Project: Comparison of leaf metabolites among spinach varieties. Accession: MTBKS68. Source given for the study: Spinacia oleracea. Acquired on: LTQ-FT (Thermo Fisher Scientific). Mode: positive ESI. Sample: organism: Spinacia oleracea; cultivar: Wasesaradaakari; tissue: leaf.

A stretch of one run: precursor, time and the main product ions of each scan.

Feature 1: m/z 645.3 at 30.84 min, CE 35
m/z: 448.2 rel: 5, m/z: 460.2 rel: 3, m/z: 490.1 rel: 7, m/z: 522.1 rel: 8, m/z: 595.2 rel: 5, m/z: 613.2 rel: 100

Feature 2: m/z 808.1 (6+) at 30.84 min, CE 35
m/z: 602.8 rel: 7, m/z: 685.4 rel: 18, m/z: 696.4 rel: 7, m/z: 741.9 rel: 22, m/z: 759.9 rel: 67, m/z: 767.4 rel: 8, m/z: 840.5 rel: 22, m/z: 841.2 rel: 8, m/z: 846.9 rel: 23, m/z: 900.0 rel: 10, m/z: 903.4 rel: 17, m/z: 919.1 rel: 42, m/z: 1012.9 rel: 100, m/z: 1120.5 rel: 16

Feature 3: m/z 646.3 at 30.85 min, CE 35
m/z: 449.2 rel: 4, m/z: 491.2 rel: 4, m/z: 523.1 rel: 7, m/z: 596.2 rel: 4, m/z: 614.1 rel: 100

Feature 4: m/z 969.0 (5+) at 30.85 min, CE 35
m/z: 628.9 rel: 4, m/z: 676.7 rel: 7, m/z: 732.8 rel: 3, m/z: 741.9 rel: 17, m/z: 840.6 rel: 4, m/z: 869.1 rel: 4, m/z: 903.3 rel: 6, m/z: 919.2 rel: 9, m/z: 943.2 rel: 3, m/z: 1087.8 rel: 3, m/z: 1120.5 rel: 100, m/z: 1121.6 rel: 5, m/z: 1158.5 rel: 10, m/z: 1195.8 rel: 5

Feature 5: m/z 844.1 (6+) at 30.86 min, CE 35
m/z: 685.5 rel: 18, m/z: 741.7 rel: 34, m/z: 742.5 rel: 22, m/z: 814.4 rel: 95, m/z: 877.6 rel: 15, m/z: 895.2 rel: 100, m/z: 903.5 rel: 21, m/z: 910.8 rel: 18, m/z: 923.5 rel: 15, m/z: 951.7 rel: 21, m/z: 972.7 rel: 28, m/z: 991.8 rel: 47, m/z: 1085.6 rel: 97, m/z: 1193.4 rel: 17

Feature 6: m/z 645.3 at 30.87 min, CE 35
m/z: 448.1 rel: 4, m/z: 460.2 rel: 2, m/z: 490.2 rel: 6, m/z: 492.2 rel: 2, m/z: 522.1 rel: 8, m/z: 595.2 rel: 5, m/z: 613.2 rel: 100

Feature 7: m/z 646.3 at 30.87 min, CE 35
m/z: 449.2 rel: 3, m/z: 491.2 rel: 4, m/z: 522.3 rel: 2, m/z: 523.1 rel: 6, m/z: 596.3 rel: 4, m/z: 614.1 rel: 100

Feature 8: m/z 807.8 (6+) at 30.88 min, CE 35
m/z: 685.5 rel: 11, m/z: 696.4 rel: 8, m/z: 733.0 rel: 8, m/z: 742.0 rel: 22, m/z: 759.9 rel: 63, m/z: 767.3 rel: 9, m/z: 840.8 rel: 16, m/z: 847.0 rel: 21, m/z: 900.1 rel: 14, m/z: 903.4 rel: 10, m/z: 919.2 rel: 38, m/z: 987.6 rel: 8, m/z: 1012.9 rel: 100, m/z: 1120.6 rel: 20

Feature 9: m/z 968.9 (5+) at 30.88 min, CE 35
m/z: 685.3 rel: 4, m/z: 686.2 rel: 6, m/z: 733.5 rel: 5, m/z: 741.7 rel: 10, m/z: 742.5 rel: 10, m/z: 840.5 rel: 6, m/z: 841.3 rel: 4, m/z: 869.2 rel: 4, m/z: 1013.1 rel: 3, m/z: 1120.8 rel: 100, m/z: 1121.8 rel: 12, m/z: 1158.6 rel: 9, m/z: 1196.2 rel: 12, m/z: 1518.5 rel: 3

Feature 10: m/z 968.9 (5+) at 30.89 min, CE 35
m/z: 421.5 rel: 12, m/z: 615.4 rel: 43, m/z: 806.3 rel: 92, m/z: 939.6 rel: 100, m/z: 966.4 rel: 10, m/z: 1120.2 rel: 28

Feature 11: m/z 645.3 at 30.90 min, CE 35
m/z: 448.2 rel: 3, m/z: 460.2 rel: 3, m/z: 490.2 rel: 6, m/z: 492.2 rel: 2, m/z: 522.2 rel: 6, m/z: 595.2 rel: 5, m/z: 613.2 rel: 100

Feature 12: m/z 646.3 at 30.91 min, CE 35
m/z: 449.1 rel: 3, m/z: 491.1 rel: 5, m/z: 522.3 rel: 2, m/z: 523.2 rel: 5, m/z: 596.3 rel: 4, m/z: 614.1 rel: 100

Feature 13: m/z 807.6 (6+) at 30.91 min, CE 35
m/z: 602.5 rel: 10, m/z: 685.5 rel: 12, m/z: 733.0 rel: 9, m/z: 742.0 rel: 26, m/z: 759.8 rel: 66, m/z: 767.2 rel: 10, m/z: 840.6 rel: 17, m/z: 847.0 rel: 21, m/z: 899.8 rel: 10, m/z: 900.4 rel: 9, m/z: 903.4 rel: 16, m/z: 919.0 rel: 47, m/z: 1012.8 rel: 100, m/z: 1120.6 rel: 22

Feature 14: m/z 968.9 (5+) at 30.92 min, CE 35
m/z: 629.0 rel: 6, m/z: 676.6 rel: 7, m/z: 685.7 rel: 7, m/z: 741.8 rel: 19, m/z: 742.6 rel: 6, m/z: 903.3 rel: 7, m/z: 1013.0 rel: 12, m/z: 1120.3 rel: 9, m/z: 1120.9 rel: 100, m/z: 1122.5 rel: 4, m/z: 1158.2 rel: 7, m/z: 1158.8 rel: 10, m/z: 1378.8 rel: 4, m/z: 1519.2 rel: 4

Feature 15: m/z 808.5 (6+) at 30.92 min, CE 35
m/z: 685.3 rel: 15, m/z: 686.1 rel: 9, m/z: 742.0 rel: 30, m/z: 760.1 rel: 94, m/z: 767.2 rel: 9, m/z: 840.8 rel: 22, m/z: 847.0 rel: 30, m/z: 900.1 rel: 23, m/z: 903.6 rel: 24, m/z: 904.4 rel: 10, m/z: 919.1 rel: 36, m/z: 1012.4 rel: 11, m/z: 1013.1 rel: 100, m/z: 1120.9 rel: 23

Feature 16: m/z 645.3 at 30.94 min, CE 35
m/z: 448.2 rel: 4, m/z: 490.2 rel: 6, m/z: 492.2 rel: 3, m/z: 522.1 rel: 7, m/z: 595.2 rel: 4, m/z: 613.1 rel: 100

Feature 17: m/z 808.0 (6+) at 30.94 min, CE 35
m/z: 602.8 rel: 13, m/z: 685.5 rel: 16, m/z: 741.9 rel: 22, m/z: 759.8 rel: 80, m/z: 767.3 rel: 18, m/z: 788.1 rel: 11, m/z: 840.6 rel: 33, m/z: 847.0 rel: 27, m/z: 899.9 rel: 25, m/z: 903.3 rel: 23, m/z: 904.0 rel: 9, m/z: 919.0 rel: 54, m/z: 1012.8 rel: 100, m/z: 1120.5 rel: 25

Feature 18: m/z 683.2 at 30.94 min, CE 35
m/z: 260.2 rel: 3, m/z: 273.1 rel: 2, m/z: 281.2 rel: 3, m/z: 298.1 rel: 6, m/z: 315.1 rel: 7, m/z: 316.1 rel: 5, m/z: 331.1 rel: 100, m/z: 353.1 rel: 4

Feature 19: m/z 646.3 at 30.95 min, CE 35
m/z: 449.2 rel: 3, m/z: 490.4 rel: 2, m/z: 491.3 rel: 4, m/z: 493.2 rel: 2, m/z: 522.2 rel: 2, m/z: 523.1 rel: 5, m/z: 596.4 rel: 3, m/z: 614.1 rel: 100

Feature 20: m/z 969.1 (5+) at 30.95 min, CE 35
m/z: 547.9 rel: 10, m/z: 628.6 rel: 13, m/z: 662.8 rel: 5, m/z: 685.6 rel: 17, m/z: 741.9 rel: 9, m/z: 904.2 rel: 6, m/z: 932.3 rel: 11, m/z: 1050.6 rel: 14, m/z: 1088.4 rel: 9, m/z: 1120.3 rel: 100, m/z: 1121.0 rel: 20, m/z: 1122.0 rel: 6, m/z: 1158.6 rel: 12, m/z: 1519.1 rel: 5

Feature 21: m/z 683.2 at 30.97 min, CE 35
m/z: 260.2 rel: 3, m/z: 281.0 rel: 2, m/z: 298.1 rel: 5, m/z: 315.1 rel: 7, m/z: 316.2 rel: 5, m/z: 331.1 rel: 100, m/z: 353.1 rel: 5

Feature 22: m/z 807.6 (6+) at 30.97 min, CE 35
m/z: 602.4 rel: 10, m/z: 676.5 rel: 7, m/z: 685.3 rel: 12, m/z: 742.0 rel: 28, m/z: 759.9 rel: 63, m/z: 767.2 rel: 9, m/z: 840.8 rel: 25, m/z: 842.7 rel: 8, m/z: 847.0 rel: 21, m/z: 900.0 rel: 13, m/z: 903.3 rel: 22, m/z: 919.0 rel: 39, m/z: 1012.8 rel: 100, m/z: 1120.7 rel: 12

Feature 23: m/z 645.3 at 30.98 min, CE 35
m/z: 448.2 rel: 5, m/z: 460.3 rel: 3, m/z: 490.1 rel: 6, m/z: 492.2 rel: 5, m/z: 522.2 rel: 7, m/z: 595.1 rel: 5, m/z: 613.1 rel: 100

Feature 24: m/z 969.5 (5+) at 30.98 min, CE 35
m/z: 624.4 rel: 2, m/z: 676.1 rel: 2, m/z: 676.7 rel: 3, m/z: 685.4 rel: 4, m/z: 742.2 rel: 12, m/z: 841.0 rel: 13, m/z: 1013.2 rel: 4, m/z: 1050.7 rel: 4, m/z: 1115.7 rel: 3, m/z: 1120.8 rel: 100, m/z: 1158.7 rel: 13, m/z: 1196.4 rel: 11, m/z: 1204.4 rel: 2, m/z: 1518.8 rel: 3

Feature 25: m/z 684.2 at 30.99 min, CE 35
m/z: 260.2 rel: 3, m/z: 261.1 rel: 3, m/z: 273.2 rel: 3, m/z: 274.2 rel: 2, m/z: 298.1 rel: 6, m/z: 299.1 rel: 7, m/z: 315.2 rel: 7, m/z: 316.1 rel: 10, m/z: 317.1 rel: 4, m/z: 331.1 rel: 100, m/z: 332.1 rel: 99, m/z: 353.1 rel: 5, m/z: 354.1 rel: 3

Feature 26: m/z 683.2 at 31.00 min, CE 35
m/z: 260.1 rel: 3, m/z: 273.1 rel: 2, m/z: 281.1 rel: 2, m/z: 298.1 rel: 5, m/z: 315.1 rel: 7, m/z: 316.1 rel: 4, m/z: 331.1 rel: 100, m/z: 353.0 rel: 3

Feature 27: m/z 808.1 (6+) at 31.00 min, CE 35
m/z: 602.5 rel: 6, m/z: 685.4 rel: 12, m/z: 741.8 rel: 20, m/z: 742.5 rel: 7, m/z: 759.9 rel: 69, m/z: 767.3 rel: 13, m/z: 840.7 rel: 21, m/z: 847.0 rel: 21, m/z: 900.2 rel: 17, m/z: 903.7 rel: 24, m/z: 919.1 rel: 51, m/z: 1012.8 rel: 100, m/z: 1013.7 rel: 10, m/z: 1120.7 rel: 23

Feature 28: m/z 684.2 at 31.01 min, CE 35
m/z: 260.1 rel: 5, m/z: 261.1 rel: 3, m/z: 281.1 rel: 3, m/z: 298.1 rel: 6, m/z: 299.2 rel: 6, m/z: 315.1 rel: 7, m/z: 316.1 rel: 12, m/z: 317.2 rel: 5, m/z: 331.1 rel: 96, m/z: 332.1 rel: 100, m/z: 353.0 rel: 4, m/z: 354.2 rel: 6

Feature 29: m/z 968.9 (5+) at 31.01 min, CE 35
m/z: 619.9 rel: 6, m/z: 676.9 rel: 7, m/z: 685.3 rel: 9, m/z: 733.1 rel: 5, m/z: 741.8 rel: 6, m/z: 742.5 rel: 6, m/z: 840.8 rel: 7, m/z: 868.9 rel: 7, m/z: 1013.0 rel: 7, m/z: 1120.7 rel: 100, m/z: 1121.7 rel: 8, m/z: 1143.5 rel: 5, m/z: 1158.2 rel: 5, m/z: 1196.4 rel: 10

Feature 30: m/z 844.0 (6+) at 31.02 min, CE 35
m/z: 685.5 rel: 14, m/z: 742.1 rel: 54, m/z: 814.5 rel: 75, m/z: 877.8 rel: 17, m/z: 895.2 rel: 69, m/z: 903.2 rel: 9, m/z: 904.0 rel: 11, m/z: 910.8 rel: 10, m/z: 923.6 rel: 16, m/z: 951.6 rel: 15, m/z: 973.1 rel: 18, m/z: 991.9 rel: 36, m/z: 1085.6 rel: 100, m/z: 1193.3 rel: 15
